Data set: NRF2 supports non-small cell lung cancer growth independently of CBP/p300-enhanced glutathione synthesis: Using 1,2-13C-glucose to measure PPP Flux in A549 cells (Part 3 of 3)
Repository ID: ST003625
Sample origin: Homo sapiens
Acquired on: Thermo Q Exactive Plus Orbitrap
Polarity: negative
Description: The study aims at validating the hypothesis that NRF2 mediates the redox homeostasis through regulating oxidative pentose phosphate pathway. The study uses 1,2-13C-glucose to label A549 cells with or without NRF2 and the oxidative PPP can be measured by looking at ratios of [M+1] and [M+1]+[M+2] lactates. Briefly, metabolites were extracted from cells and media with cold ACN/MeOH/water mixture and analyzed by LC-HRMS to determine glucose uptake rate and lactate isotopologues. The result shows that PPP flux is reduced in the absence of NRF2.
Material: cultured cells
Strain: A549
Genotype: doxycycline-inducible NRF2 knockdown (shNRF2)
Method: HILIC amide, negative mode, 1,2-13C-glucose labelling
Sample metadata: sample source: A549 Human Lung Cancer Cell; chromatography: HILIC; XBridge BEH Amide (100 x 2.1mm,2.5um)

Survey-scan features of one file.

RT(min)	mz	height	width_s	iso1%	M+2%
3.28	250.082	4.5e5	1	-	-
3.28	229.155	4.4e5	2	-	-
3.28	80.974	4.4e5	6	-	-
3.28	231.087	4.4e5	3	-	-
3.28	378.974	4.3e5	1	-	-
3.28	247.981	4.3e5	4	-	-
3.28	116.034	4.2e5	12	-	-
3.28	366.919	4.0e5	2	-	-
3.28	219.051	3.9e5	2	-	-
3.28	135.894	3.4e6	2	-	-
3.28	210.931	3.4e6	1	-	-
3.28	202.108	2.9e6	2	13	-
3.28	167.836	1.4e6	2	-	-
3.28	270.798	1.3e6	3	-	-
3.28	348.870	1.1e6	2	-	-
3.28	171.831	1.1e6	2	-	-
3.28	286.912	9.6e5	2	-	-
3.28	303.013	9.1e5	2	-	-
3.28	371.105	8.9e5	2	-	-
3.28	287.144	8.8e5	2	-	-
3.28	209.934	8.5e5	1	-	-
3.28	243.968	7.8e5	10	-	-
3.28	252.993	6.1e5	3	-	-
3.28	132.945	5.6e5	1	-	-
3.28	275.036	5.3e5	2	-	-
3.28	250.981	5.2e5	3	-	-
3.28	260.150	5.1e5	2	-	-
3.28	272.795	4.9e5	2	-	-
3.28	161.059	4.2e5	1	-	-
3.28	398.104	4.1e5	2	-	-
3.28	321.024	3.7e5	3	-	-
3.28	138.889	3.5e5	2	-	-
3.28	256.039	3.4e5	3	-	-
3.28	73.028	3.4e5	5	-	-
3.29	258.055	3.7e6	3	17	12
3.29	169.833	1.6e6	1	-	-
3.29	188.041	1.4e6	2	-	-
3.29	132.899	1.4e6	28	-	-
3.29	346.872	1.2e6	4	-	-
3.29	224.067	1.2e6	8	-	-
3.29	245.975	1.2e6	4	-	-
3.29	294.032	1.2e6	2	-	-
3.29	137.891	1.1e6	2	-	-
3.29	283.264	7.8e5	7	-	-
3.29	166.050	7.2e5	4	-	-
3.29	135.970	6.2e5	7	-	-
3.29	286.050	6.1e5	3	-	-
3.29	190.047	5.6e5	3	-	-
3.29	373.235	5.5e5	3	-	-
3.29	170.023	5.4e5	1	-	-
3.29	270.058	5.0e5	2	-	-
3.29	130.956	4.9e5	70	-	-
3.29	129.055	4.8e5	19	-	-
3.29	326.760	4.4e5	3	-	-
3.29	143.009	3.9e5	3	-	-
3.29	328.757	3.8e5	3	-	-
3.29	269.249	3.7e5	6	-	-
3.29	141.016	4.3e6	5	7	-
3.29	114.935	3.7e6	1	-	-
3.29	61.017	1.7e6	6	-	-
3.29	102.956	1.7e6	4	-	-
3.29	200.092	8.0e5	3	-	-
3.29	155.001	7.4e5	6	-	-
3.29	104.953	5.9e5	5	-	-
3.29	401.078	5.2e5	2	-	-
3.29	119.016	4.1e5	8	-	-
3.29	173.003	3.9e5	3	-	-
3.30	112.984	5.1e6	1	-	-
3.30	60.016	4.2e6	5	-	-
3.30	116.927	3.1e6	1	-	-
3.30	194.905	1.6e6	2	-	-
3.30	143.070	3.8e5	9	-	-
3.30	114.935	4.6e6	3	-	-
3.30	116.933	2.1e6	8	-	-
3.30	61.987	1.7e6	5	-	-
3.30	100.932	6.6e5	3	-	-
3.31	123.901	4.8e6	9	-	-
3.31	134.894	3.5e6	2	-	-
3.31	212.979	2.2e6	17	-	-
3.31	255.233	1.1e6	6	-	-
3.32	150.986	6.8e5	3	-	-
3.32	146.982	3.1e6	3	-	-
3.32	176.008	1.8e6	5	-	-
3.33	125.899	2.0e6	4	-	-
3.33	148.979	1.1e6	12	-	-
3.33	87.044	3.7e5	3	-	-
3.33	174.001	2.5e6	3	9	-
3.33	65.013	1.6e6	10	-	-
3.33	127.896	7.8e5	8	-	-
3.33	140.985	6.8e5	10	-	-
3.33	189.045	3.7e5	2	-	-
3.33	146.982	2.9e6	8	-	-
3.33	150.986	6.0e5	7	-	-
3.33	308.050	3.9e5	5	-	-
3.34	309.054	5.3e5	9	-	-
3.34	242.096	9.1e5	3	-	-
3.35	152.064	1.0e6	4	-	-
3.35	244.103	9.0e5	3	-	-
3.35	154.070	4.6e5	3	-	-
3.35	125.899	1.9e6	5	-	-
